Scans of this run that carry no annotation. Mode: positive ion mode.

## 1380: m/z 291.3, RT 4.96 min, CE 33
135.1 | 4
150.9 | 12
179.1 | 8
189.1 | 8
197.1 | 100
207.2 | 42
213.2 | 3
217.0 | 4
255.2 | 6
273.1 | 18

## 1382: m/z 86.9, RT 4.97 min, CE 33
69.0 | 1
86.8 | 100

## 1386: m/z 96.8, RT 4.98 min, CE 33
95.9 | 100
96.9 | 48

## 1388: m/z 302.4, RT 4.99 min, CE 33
87.9 | 2
102.0 | 5
106.0 | 9
240.2 | 3
258.5 | 5
284.3 | 100
285.4 | 22

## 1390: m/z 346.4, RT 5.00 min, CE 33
240.3 | 7
284.4 | 100
285.5 | 16
289.2 | 2
299.1 | 3
303.3 | 2
311.3 | 16
327.3 | 11
328.4 | 20
329.2 | 14

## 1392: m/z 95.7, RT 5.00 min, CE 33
95.0 | 49
96.0 | 100

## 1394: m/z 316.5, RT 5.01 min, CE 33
106.0 | 21
245.3 | 2
251.2 | 2
256.4 | 3
262.5 | 3
263.3 | 4
280.3 | 56
281.4 | 12
298.4 | 100
299.4 | 16

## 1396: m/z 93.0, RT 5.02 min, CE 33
60.8 | 10
75.0 | 1
92.9 | 100

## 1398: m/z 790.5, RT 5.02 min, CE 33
603.7 | 6
605.7 | 100
756.6 | 3
770.7 | 6

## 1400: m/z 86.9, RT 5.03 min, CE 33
56.9 | 1
86.9 | 100

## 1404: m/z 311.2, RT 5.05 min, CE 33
237.1 | 30
255.1 | 45
293.1 | 100

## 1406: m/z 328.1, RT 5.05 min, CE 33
192.1 | 3
275.3 | 27
293.1 | 100
309.3 | 4
310.3 | 4
311.3 | 4

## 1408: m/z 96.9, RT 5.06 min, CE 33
95.8 | 100
96.9 | 40

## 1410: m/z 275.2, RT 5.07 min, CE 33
118.9 | 6
137.0 | 17
159.1 | 7
173.1 | 9
199.1 | 9
201.0 | 10
213.3 | 7
217.3 | 13
239.2 | 21
257.1 | 100

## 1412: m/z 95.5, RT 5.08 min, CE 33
94.9 | 37
95.8 | 100

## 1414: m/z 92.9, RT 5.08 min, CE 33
57.9 | 1
60.9 | 10
64.0 | 1
78.9 | 1
92.8 | 100

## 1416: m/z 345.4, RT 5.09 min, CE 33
245.3 | 8
283.4 | 85
284.4 | 21
285.4 | 5
298.4 | 28
309.1 | 12
315.5 | 8
326.6 | 51
327.2 | 100
328.3 | 38

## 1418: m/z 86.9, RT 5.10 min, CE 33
69.0 | 1
86.9 | 100

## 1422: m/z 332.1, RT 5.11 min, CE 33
149.0 | 13
314.9 | 100

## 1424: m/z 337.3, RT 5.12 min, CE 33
149.0 | 14
241.9 | 19
268.1 | 18
301.3 | 27
304.3 | 36
305.0 | 38
305.7 | 20
318.5 | 28
319.4 | 100
322.9 | 19

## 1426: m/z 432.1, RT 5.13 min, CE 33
295.3 | 2
415.3 | 100

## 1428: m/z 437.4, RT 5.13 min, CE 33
209.1 | 4
243.1 | 3
259.2 | 2
303.3 | 100
304.2 | 14
377.5 | 5
407.5 | 6
419.2 | 21
420.2 | 3

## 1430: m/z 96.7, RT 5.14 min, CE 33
95.9 | 100
96.9 | 34

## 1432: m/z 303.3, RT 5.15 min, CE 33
161.0 | 6
163.0 | 9
181.1 | 6
227.1 | 15
229.1 | 5
243.3 | 8
245.3 | 10
257.3 | 12
267.2 | 20
285.2 | 100

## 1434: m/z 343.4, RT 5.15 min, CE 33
189.1 | 4
245.2 | 69
246.2 | 11
310.5 | 2
311.3 | 3
325.2 | 100
326.2 | 22

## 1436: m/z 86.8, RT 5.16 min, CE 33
85.9 | 19
86.9 | 100

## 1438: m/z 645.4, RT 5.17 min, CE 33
381.3 | 3
483.4 | 100
484.5 | 21
543.4 | 2

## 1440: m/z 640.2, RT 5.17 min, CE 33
239.2 | 3
253.0 | 5
340.9 | 11
354.9 | 7
443.0 | 100
478.2 | 5

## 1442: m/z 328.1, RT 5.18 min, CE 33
155.0 | 21
171.1 | 6
173.0 | 25
199.1 | 5
235.3 | 9
239.2 | 19
257.2 | 16
275.2 | 100
293.2 | 42
310.2 | 4

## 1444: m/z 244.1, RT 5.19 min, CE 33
151.1 | 4
153.0 | 17
191.1 | 100
207.9 | 12
209.2 | 8
225.8 | 30
227.2 | 4

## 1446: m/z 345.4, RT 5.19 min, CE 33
247.2 | 22
248.1 | 5
264.0 | 3
277.1 | 5
287.2 | 8
303.4 | 6
309.3 | 10
326.4 | 13
327.3 | 100
328.3 | 29

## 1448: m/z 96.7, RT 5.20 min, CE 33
95.9 | 100
97.0 | 35

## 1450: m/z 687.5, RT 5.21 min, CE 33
381.2 | 5
395.3 | 3
483.4 | 100
484.4 | 20

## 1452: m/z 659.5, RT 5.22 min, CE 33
395.3 | 5
497.4 | 100
498.4 | 19
557.3 | 2

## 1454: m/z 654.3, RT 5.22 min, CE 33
253.1 | 10
355.0 | 21
456.3 | 11
457.0 | 100
492.3 | 4

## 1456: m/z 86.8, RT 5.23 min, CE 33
85.9 | 11
86.9 | 100

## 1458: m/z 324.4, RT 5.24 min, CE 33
100.0 | 28
113.1 | 7
221.2 | 9
280.3 | 9
286.4 | 8
287.3 | 19
288.4 | 20
305.2 | 31
306.4 | 100
307.4 | 7

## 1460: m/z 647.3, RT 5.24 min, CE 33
306.4 | 3
322.3 | 3
323.4 | 39
324.5 | 100
325.4 | 2

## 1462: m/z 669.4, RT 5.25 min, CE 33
344.6 | 4
345.5 | 36
346.3 | 100
347.4 | 4

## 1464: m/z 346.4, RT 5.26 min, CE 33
199.3 | 8
211.1 | 8
261.2 | 31
283.3 | 13
298.8 | 7
303.2 | 14
315.6 | 9
327.4 | 100
328.4 | 54
329.2 | 38

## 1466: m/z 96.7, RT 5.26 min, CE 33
55.0 | 1
78.9 | 1
96.8 | 100

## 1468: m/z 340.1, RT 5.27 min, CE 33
177.2 | 7
203.2 | 11
243.3 | 20
261.2 | 40
269.3 | 13
287.2 | 66
303.9 | 8
304.5 | 14
305.4 | 7
322.2 | 100

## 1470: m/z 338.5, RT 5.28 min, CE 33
149.0 | 7
198.1 | 6
240.3 | 7
254.3 | 8
301.2 | 8
303.4 | 72
304.4 | 14
319.3 | 6
321.4 | 100
322.4 | 14

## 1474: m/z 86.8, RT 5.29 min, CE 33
86.1 | 15
87.0 | 100

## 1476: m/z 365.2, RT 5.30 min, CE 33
243.2 | 100
244.2 | 11
283.2 | 2
315.2 | 2
319.1 | 3
347.1 | 2

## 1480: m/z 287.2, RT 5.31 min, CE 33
163.0 | 18
187.2 | 10
191.3 | 10
199.2 | 10
203.2 | 11
205.3 | 47
229.2 | 31
243.2 | 24
245.3 | 22
269.2 | 100

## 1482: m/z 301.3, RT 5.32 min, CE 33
171.0 | 7
189.1 | 3
245.2 | 100
246.2 | 10
255.3 | 2
283.4 | 4

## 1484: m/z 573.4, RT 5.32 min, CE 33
293.2 | 27
485.5 | 50
525.6 | 52
526.3 | 100
527.3 | 30
540.7 | 31
541.8 | 49
542.7 | 39
553.7 | 26
554.7 | 76

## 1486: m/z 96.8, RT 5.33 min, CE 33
95.8 | 100
96.8 | 53

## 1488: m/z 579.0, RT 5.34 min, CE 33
301.2 | 100

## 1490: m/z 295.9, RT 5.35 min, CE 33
227.0 | 100
232.9 | 31
249.4 | 27
250.4 | 7
251.1 | 13
263.2 | 21
277.2 | 92
278.2 | 17
279.2 | 7
281.2 | 7

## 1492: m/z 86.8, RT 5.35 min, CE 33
85.9 | 8
86.9 | 100

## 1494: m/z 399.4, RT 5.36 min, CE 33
199.1 | 28
299.1 | 100
300.1 | 7

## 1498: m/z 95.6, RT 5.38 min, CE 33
94.9 | 16
95.9 | 100

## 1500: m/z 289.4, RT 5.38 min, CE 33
134.9 | 4
161.1 | 4
191.2 | 3
201.1 | 4
215.2 | 6
229.2 | 3
231.1 | 22
245.2 | 7
270.4 | 3
271.3 | 100

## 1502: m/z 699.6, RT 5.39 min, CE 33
347.2 | 2
365.3 | 5
421.3 | 3
537.4 | 100
538.5 | 25

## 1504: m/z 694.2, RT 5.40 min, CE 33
335.3 | 14
353.4 | 53
385.4 | 12
497.5 | 33
514.3 | 11
635.0 | 13
659.4 | 13
661.5 | 19
663.6 | 100
676.8 | 19

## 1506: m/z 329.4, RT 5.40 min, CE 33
311.4 | 100
312.4 | 14

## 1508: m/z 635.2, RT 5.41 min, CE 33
329.2 | 100

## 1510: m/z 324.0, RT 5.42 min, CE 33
100.0 | 24
198.1 | 10
221.2 | 15
239.2 | 13
280.2 | 13
287.4 | 11
288.5 | 16
291.1 | 25
305.6 | 47
306.4 | 100

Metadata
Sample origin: Nicotiana tabacum
Sample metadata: method: LC-MS positive ion mode, Thermo LTQ; strain: White Burley; material: leaf
Study: M-CMV infected Nicotiana tabacum
Repository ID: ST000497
